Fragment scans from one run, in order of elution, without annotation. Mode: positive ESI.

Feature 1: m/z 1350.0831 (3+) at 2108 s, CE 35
# m/z (Th), RA [%]
489.0583, 3
652.0251, 13
653.0154, 2
765.0707, 6
1078.1846, 4
1095.3473, 6
1132.8562, 6
1198.9420, 4
1402.8092, 4
1403.4574, 5
1476.1952, 9
1476.8329, 15
1593.5620, 2
1641.6505, 10
1642.3749, 100
1643.6648, 2
1699.0692, 12
1780.4817, 3

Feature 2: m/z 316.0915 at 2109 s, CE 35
# m/z (Th), RA [%]
116.1388, 3
140.9886, 4
142.9087, 2
148.1277, 7
161.0428, 3
193.1547, 4
198.2059, 4
213.8988, 6
222.9877, 4
227.0500, 3
242.0362, 4
250.0703, 6
255.2555, 3
256.1130, 4
258.2083, 4
259.1069, 5
259.9524, 4
260.9164, 26
264.0070, 4
268.1426, 4
270.9741, 5
271.9120, 5
273.0923, 18
274.7307, 17
279.2233, 8
280.2334, 40
287.2916, 9
288.2941, 9
297.1376, 27
298.3426, 100
300.2267, 3
301.1247, 9
301.9796, 2
304.0805, 2
308.2246, 19
308.8677, 4

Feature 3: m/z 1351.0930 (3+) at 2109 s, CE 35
# m/z (Th), RA [%]
489.0438, 4
652.0927, 7
653.0992, 3
765.0591, 6
766.1838, 3
1095.2971, 2
1133.3752, 6
1199.0288, 3
1403.0916, 2
1403.8595, 3
1476.6450, 10
1477.4670, 13
1550.5632, 3
1641.9318, 12
1642.8809, 100
1699.1774, 10
1699.9460, 3
1780.8864, 3

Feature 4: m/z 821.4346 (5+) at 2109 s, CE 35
# m/z (Th), RA [%]
613.6996, 6
660.9909, 26
670.2498, 10
690.6376, 5
699.6219, 11
710.0138, 7
713.6359, 39
740.0819, 7
749.2366, 52
756.1832, 22
757.1581, 6
764.0860, 6
791.5482, 6
805.8323, 6
850.1238, 29
851.1282, 9
906.7532, 10
938.1606, 5
938.9965, 4
942.0305, 5
942.9295, 5
968.8890, 6
988.0627, 32
988.9595, 11
990.6763, 17
991.5714, 4
1060.6718, 5
1061.3344, 35
1062.1877, 57
1063.1608, 5
1145.2830, 45
1146.1541, 100
1201.9453, 11
1203.2731, 5
1237.3518, 8
1238.2384, 14

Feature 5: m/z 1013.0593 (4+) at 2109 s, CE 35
# m/z (Th), RA [%]
489.0515, 7
490.1307, 2
578.1040, 3
652.0612, 13
653.2151, 3
765.0800, 12
887.5063, 3
902.4833, 5
932.0426, 2
984.5264, 28
990.6316, 4
994.2476, 3
1064.0222, 5
1064.6304, 9
1077.5724, 3
1078.3430, 3
1095.1040, 100
1096.0216, 11
1097.1562, 5
1113.4556, 5
1114.1517, 7
1132.7620, 59
1133.4155, 2
1156.5637, 2
1187.2399, 48
1189.6816, 2
1198.5146, 12
1199.6027, 3
1353.5546, 3

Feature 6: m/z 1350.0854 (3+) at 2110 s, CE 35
# m/z (Th), RA [%]
489.0329, 5
652.1178, 12
765.0853, 10
1078.0098, 2
1095.3540, 3
1132.8586, 9
1187.3008, 4
1198.9447, 10
1225.8231, 2
1286.0070, 2
1402.7064, 5
1403.5115, 8
1476.0654, 9
1476.8053, 27
1550.6122, 4
1584.2461, 3
1641.8488, 36
1642.5223, 100
1643.7374, 3
1698.9335, 13
1780.5157, 3

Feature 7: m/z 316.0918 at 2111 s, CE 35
# m/z (Th), RA [%]
116.0916, 4
132.8921, 7
174.2128, 5
175.8097, 2
185.0132, 3
201.1129, 2
204.0199, 2
208.8329, 4
228.2039, 2
232.2088, 3
233.2829, 3
238.1782, 5
239.9676, 2
241.2043, 3
244.1399, 3
245.9656, 4
250.3134, 8
255.3193, 4
259.9801, 4
261.1201, 30
262.2504, 3
269.9320, 2
271.9119, 6
273.1884, 21
275.0815, 5
283.0920, 3
286.0182, 3
287.2940, 4
288.2261, 7
292.8402, 2
294.0441, 4
295.3189, 3
297.3383, 29
298.3130, 100
300.0230, 7
302.1082, 3

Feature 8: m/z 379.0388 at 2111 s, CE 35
# m/z (Th), RA [%]
309.9480, 35
310.9243, 100

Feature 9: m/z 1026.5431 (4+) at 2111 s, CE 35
# m/z (Th), RA [%]
803.7886, 6
853.5502, 13
863.7711, 6
882.0073, 19
883.0063, 6
923.2954, 7
924.4164, 8
931.8379, 8
932.4742, 13
938.5640, 16
939.5802, 8
965.1345, 6
968.8470, 33
988.2852, 30
990.2755, 22
990.9553, 17
991.6099, 9
992.6691, 27
993.4155, 9
996.5917, 11
997.2135, 100
1001.4098, 6
1006.1879, 7
1055.8597, 6
1061.5854, 6
1064.3096, 17
1065.0350, 8
1113.8124, 17
1114.8230, 5
1145.7280, 6
1198.8617, 14
1199.5579, 9
1225.8221, 7
1248.9766, 6
1353.4937, 12
1354.3065, 9

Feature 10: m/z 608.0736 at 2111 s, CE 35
# m/z (Th), RA [%]
336.9970, 2
350.0693, 10
353.0400, 9
363.2198, 7
364.2266, 3
367.7609, 15
395.1994, 100
396.3207, 24
426.9988, 20
441.9481, 78
516.1306, 7
560.9672, 10
575.3120, 5
576.0563, 13
577.0601, 8
589.3934, 10
590.0610, 93
591.3060, 4
591.9830, 25

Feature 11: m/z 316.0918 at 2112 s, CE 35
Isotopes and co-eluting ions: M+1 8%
# m/z (Th), RA [%]
163.1733, 3
181.1646, 2
242.3030, 2
251.2489, 3
252.3142, 3
255.0521, 3
261.0106, 28
262.3133, 4
270.1144, 3
272.2269, 11
272.8405, 7
274.2462, 7
274.9765, 7
278.9911, 7
280.1924, 44
284.2392, 2
288.2505, 10
297.3296, 20
298.2856, 100

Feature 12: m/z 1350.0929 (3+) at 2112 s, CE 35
# m/z (Th), RA [%]
489.1264, 6
651.9938, 10
653.2139, 7
765.1510, 10
766.1477, 3
1064.4269, 3
1078.0179, 3
1095.4087, 3
1133.0908, 5
1198.9708, 7
1403.1207, 7
1403.8666, 3
1476.2360, 6
1476.8862, 27
1477.7604, 3
1550.1466, 4
1633.1649, 2
1634.1371, 3
1641.7285, 17
1642.3696, 100
1642.9777, 57
1644.4928, 3
1699.1002, 14
1780.2493, 2
1781.1339, 2

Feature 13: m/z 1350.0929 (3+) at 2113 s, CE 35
# m/z (Th), RA [%]
1139.3689, 72
1632.9948, 100

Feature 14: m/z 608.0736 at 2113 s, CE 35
# m/z (Th), RA [%]
350.0091, 7
353.0353, 12
363.2398, 8
364.2510, 2
365.3202, 2
367.8384, 14
395.2345, 100
396.2299, 23
427.0165, 18
441.9252, 87
516.0747, 5
560.9908, 11
575.8781, 20
577.1094, 7
589.9600, 98
591.1588, 4
591.9542, 24

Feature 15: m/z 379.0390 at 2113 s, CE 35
# m/z (Th), RA [%]
309.9814, 35
310.9658, 100

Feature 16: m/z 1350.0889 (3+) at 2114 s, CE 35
# m/z (Th), RA [%]
489.1476, 4
652.0936, 10
765.0493, 9
766.0330, 2
1095.5051, 4
1132.9630, 3
1198.8459, 6
1402.9447, 6
1476.1659, 11
1476.8723, 10
1633.3628, 4
1641.5111, 7
1642.2965, 100
1698.8575, 10

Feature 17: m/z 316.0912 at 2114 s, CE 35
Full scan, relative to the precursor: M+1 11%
# m/z (Th), RA [%]
134.8634, 3
212.2658, 8
215.2260, 3
232.2925, 3
241.1772, 2
242.0655, 6
243.0864, 5
250.2271, 12
260.9976, 13
262.2751, 4
268.1501, 8
272.1523, 8
273.1956, 15
279.2451, 6
280.3101, 35
287.0614, 2
288.1461, 9
294.9482, 2
297.1976, 23
298.3681, 100
300.0473, 3
303.1828, 2
304.2753, 2
307.2059, 5

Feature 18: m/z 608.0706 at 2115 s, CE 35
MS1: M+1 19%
# m/z (Th), RA [%]
350.1432, 6
353.0350, 11
363.1792, 9
364.1552, 2
367.3380, 3
367.9771, 9
369.9524, 4
395.1816, 95
396.2263, 19
397.1162, 2
426.9681, 18
441.9119, 82
516.1213, 7
561.0158, 9
575.9137, 13
577.0352, 8
589.9922, 100
591.8261, 27

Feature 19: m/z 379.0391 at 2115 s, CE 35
# m/z (Th), RA [%]
310.0071, 38
310.9872, 100

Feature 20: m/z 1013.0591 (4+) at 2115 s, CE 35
# m/z (Th), RA [%]
375.8687, 2
652.1870, 9
765.1688, 13
935.8440, 4
984.8127, 14
1064.0730, 6
1095.1702, 100
1096.7539, 2
1098.6426, 2
1113.6111, 5
1132.8031, 28
1170.5984, 2
1187.0459, 16
1187.8652, 3
1198.7622, 5

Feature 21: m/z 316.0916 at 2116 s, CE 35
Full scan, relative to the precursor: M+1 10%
# m/z (Th), RA [%]
178.1978, 3
190.1720, 3
244.8948, 2
250.0213, 2
251.2083, 2
256.0689, 2
261.0190, 9
270.2468, 3
272.1503, 7
273.1136, 9
275.0298, 11
279.1287, 3
280.2798, 40
287.0614, 2
287.9310, 10
295.7201, 4
297.2266, 18
298.3547, 100
301.2908, 3
306.9980, 2

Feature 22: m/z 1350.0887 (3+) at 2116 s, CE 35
# m/z (Th), RA [%]
489.0453, 6
652.0952, 15
765.3358, 6
1078.6938, 2
1095.1174, 2
1113.8644, 3
1132.8098, 9
1198.8412, 9
1403.0219, 9
1476.6102, 30
1550.0098, 4
1641.8700, 43
1642.5876, 100
1644.0411, 2
1698.7010, 9
1980.0763, 3

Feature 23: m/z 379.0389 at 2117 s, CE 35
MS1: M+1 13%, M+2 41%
# m/z (Th), RA [%]
310.0014, 35
310.9827, 100

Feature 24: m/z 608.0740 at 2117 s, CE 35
# m/z (Th), RA [%]
350.0335, 6
353.0874, 7
363.3146, 6
367.8573, 8
369.8633, 4
395.2164, 100
396.2306, 23
427.0424, 15
441.8966, 58
516.1417, 5
561.0107, 10
562.1423, 2
575.4661, 5
576.0711, 9
577.1456, 5
589.9916, 83
591.2759, 4
592.1108, 18

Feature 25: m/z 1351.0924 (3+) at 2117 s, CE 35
# m/z (Th), RA [%]
488.9353, 3
652.0658, 8
653.0456, 3
765.0380, 5
766.0991, 2
1095.6575, 4
1133.2034, 6
1198.9244, 3
1199.5981, 2
1403.4542, 6
1476.6157, 8
1477.4279, 14
1550.3582, 3
1641.6833, 3
1642.8159, 100
1644.5778, 2
1698.7634, 3
1699.5323, 7

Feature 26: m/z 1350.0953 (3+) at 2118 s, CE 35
# m/z (Th), RA [%]
489.0622, 5
652.1069, 8
765.0840, 10
766.1356, 3
1132.8944, 8
1198.8312, 6
1402.9996, 11
1403.7802, 3
1476.6425, 27
1633.1050, 3
1641.9188, 42
1642.5626, 100
1698.8395, 11
1780.5911, 3

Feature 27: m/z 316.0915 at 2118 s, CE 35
# m/z (Th), RA [%]
109.0928, 3
120.1623, 3
123.1281, 2
133.1362, 6
147.8392, 2
151.0561, 3
157.1401, 3
188.9676, 3
251.9742, 2
254.1187, 6
255.9977, 3
261.1100, 35
270.2231, 4
271.1215, 5
272.2262, 6
273.1585, 11
273.9255, 5
274.8387, 15
279.0665, 4
286.0735, 4
287.6838, 5
288.2968, 7
294.0999, 4
296.0503, 3
298.3296, 100
300.1160, 4
301.3309, 3
306.8436, 12
308.0543, 5

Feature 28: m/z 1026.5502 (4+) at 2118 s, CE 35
# m/z (Th), RA [%]
652.0451, 8
802.0442, 6
853.2014, 8
854.0496, 9
881.9373, 12
904.5444, 10
924.0172, 5
925.1057, 5
932.6475, 16
936.9457, 5
938.5063, 19
939.3159, 10
964.4276, 8
965.3154, 6
968.7032, 36
974.5347, 5
988.0676, 32
989.2667, 9
990.6891, 30
991.8066, 19
992.6779, 35
997.1384, 100
997.8927, 13
1001.8181, 7
1005.8544, 9
1008.3828, 5
1064.3337, 8
1065.2174, 8
1113.8367, 9
1198.8433, 20
1199.8000, 8
1248.5480, 7
1255.6093, 6
1353.2335, 8
1354.0385, 10
1380.7618, 9

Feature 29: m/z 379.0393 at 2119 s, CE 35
# m/z (Th), RA [%]
309.9471, 32
310.9551, 100

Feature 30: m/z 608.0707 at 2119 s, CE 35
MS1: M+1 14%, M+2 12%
# m/z (Th), RA [%]
350.0380, 6
353.0485, 9
363.2043, 8
364.3083, 2
367.6923, 15
395.2533, 100
396.2802, 25
426.9636, 16
441.9324, 81
516.0754, 6
560.9392, 8
575.1423, 6
576.0386, 15
577.0674, 7
589.9742, 99
591.3933, 5
592.0478, 23

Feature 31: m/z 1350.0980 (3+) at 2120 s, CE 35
# m/z (Th), RA [%]
489.0708, 7
652.0409, 17
652.9513, 3
765.1108, 16
766.0968, 3
1078.0575, 3
1095.4017, 4
1132.8212, 6
1133.4664, 5
1198.8528, 5
1225.1117, 3
1243.1982, 2
1402.7946, 6
1403.4867, 7
1476.6335, 23
1477.4158, 11
1550.4059, 3
1593.5140, 4
1642.1932, 100
1642.8231, 88
1643.8416, 4
1644.7355, 4
1645.9280, 2
1698.7594, 11
1699.4562, 9
1780.4050, 2
1781.0785, 3

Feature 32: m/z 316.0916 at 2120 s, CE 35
# m/z (Th), RA [%]
95.0894, 5
123.0818, 2
221.0677, 3
238.2109, 4
249.0113, 4
252.2325, 2
253.1580, 2
254.1034, 4
261.1446, 12
267.1622, 3
269.1886, 3
269.9817, 4
272.9344, 14
273.9935, 5
275.0294, 2
278.9920, 3
280.2974, 14
283.2194, 3
285.2727, 3
286.0162, 4
290.0829, 5
293.0427, 3
297.2318, 20
298.3599, 100
299.3408, 6
302.0633, 7
308.2264, 3

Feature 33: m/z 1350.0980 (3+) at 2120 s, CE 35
# m/z (Th), RA [%]
489.3459, 9
606.3073, 7
652.2178, 8
766.4198, 8
1125.6097, 9
1132.5448, 34
1632.7349, 7
1642.1815, 100

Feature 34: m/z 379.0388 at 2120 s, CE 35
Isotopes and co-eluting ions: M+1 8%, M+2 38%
# m/z (Th), RA [%]
310.0025, 32
310.9890, 100

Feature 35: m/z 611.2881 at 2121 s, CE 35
# m/z (Th), RA [%]
174.1317, 2
195.0673, 12
196.1687, 6
236.1931, 7
237.2383, 5
365.2292, 7
366.2572, 13
367.2845, 3
368.2764, 8
369.1851, 11
381.1625, 3
397.2664, 48
398.2711, 97
399.3016, 21
435.1547, 5
436.2068, 8
437.2082, 14
438.1623, 5
448.2173, 48
449.2400, 100
450.2291, 24
561.2197, 3
577.3442, 2
578.2421, 35
579.2039, 11
592.5232, 3
593.1584, 11
594.2205, 3

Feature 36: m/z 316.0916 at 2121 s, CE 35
# m/z (Th), RA [%]
147.1481, 2
162.0675, 3
172.0919, 3
187.1212, 7
189.1171, 3
203.2020, 4
233.2198, 3
242.2938, 12
244.7463, 3
249.2868, 2
251.2478, 5
256.2750, 5
257.1409, 4
260.1376, 4
261.0502, 16
271.0776, 2
273.2776, 8
274.2427, 8
275.0434, 4
279.2951, 3
287.0501, 3
288.2246, 6
292.8456, 3
297.2330, 27
298.2776, 100
300.0928, 16
300.8814, 3
301.7314, 5
307.0751, 3
308.7622, 10

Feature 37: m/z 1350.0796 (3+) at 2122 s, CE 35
# m/z (Th), RA [%]
488.9861, 7
652.1277, 11
653.0603, 3
765.0879, 9
766.0869, 3
1095.2822, 3
1132.9209, 7
1198.8550, 7
1243.3080, 2
1403.0887, 6
1403.8186, 2
1476.6583, 23
1477.3630, 10
1641.7494, 17
1642.3615, 100
1643.0143, 29
1644.2521, 3
1698.8175, 7
1780.4357, 2

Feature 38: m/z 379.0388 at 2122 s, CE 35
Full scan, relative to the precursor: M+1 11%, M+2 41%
# m/z (Th), RA [%]
309.9508, 32
310.9755, 100

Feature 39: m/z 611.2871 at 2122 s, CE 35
# m/z (Th), RA [%]
191.9684, 2
195.0515, 12
196.2209, 6
236.0733, 5
237.2120, 4
365.2247, 6
366.1917, 11
367.2220, 4
368.2966, 5
369.3036, 11
397.2162, 40
398.2271, 91
399.2163, 18
436.3080, 7
437.1835, 14
448.1982, 38
449.2090, 100
450.2996, 18
578.3223, 30
579.3290, 8
592.3260, 3
593.1669, 7

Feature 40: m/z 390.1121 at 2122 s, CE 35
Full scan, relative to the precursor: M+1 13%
# m/z (Th), RA [%]
150.0038, 3
165.1646, 9
177.9312, 16
191.1548, 6
193.9036, 3
249.1305, 3
255.0097, 5
264.1980, 4
298.0419, 15
308.0240, 100
313.1321, 7
320.0428, 5
322.0162, 28
325.9000, 9
327.0521, 8
331.0128, 11
332.1923, 5
334.1119, 3
341.2400, 5
344.1689, 22
345.2902, 10
346.1172, 10
346.9990, 10
348.0803, 4
349.0736, 22
355.2969, 4
359.9207, 5
362.0350, 12
362.8113, 6
369.8989, 8
372.1559, 71
372.9870, 8
374.8138, 8
375.8481, 15
377.6856, 5
378.3506, 12

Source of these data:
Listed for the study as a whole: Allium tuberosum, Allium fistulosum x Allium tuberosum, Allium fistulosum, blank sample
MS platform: LTQ-FT (Thermo Fisher Scientific)
Run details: organism: Allium fistulosum; cultivar: Nissatonegi; tissue: leaf
Project: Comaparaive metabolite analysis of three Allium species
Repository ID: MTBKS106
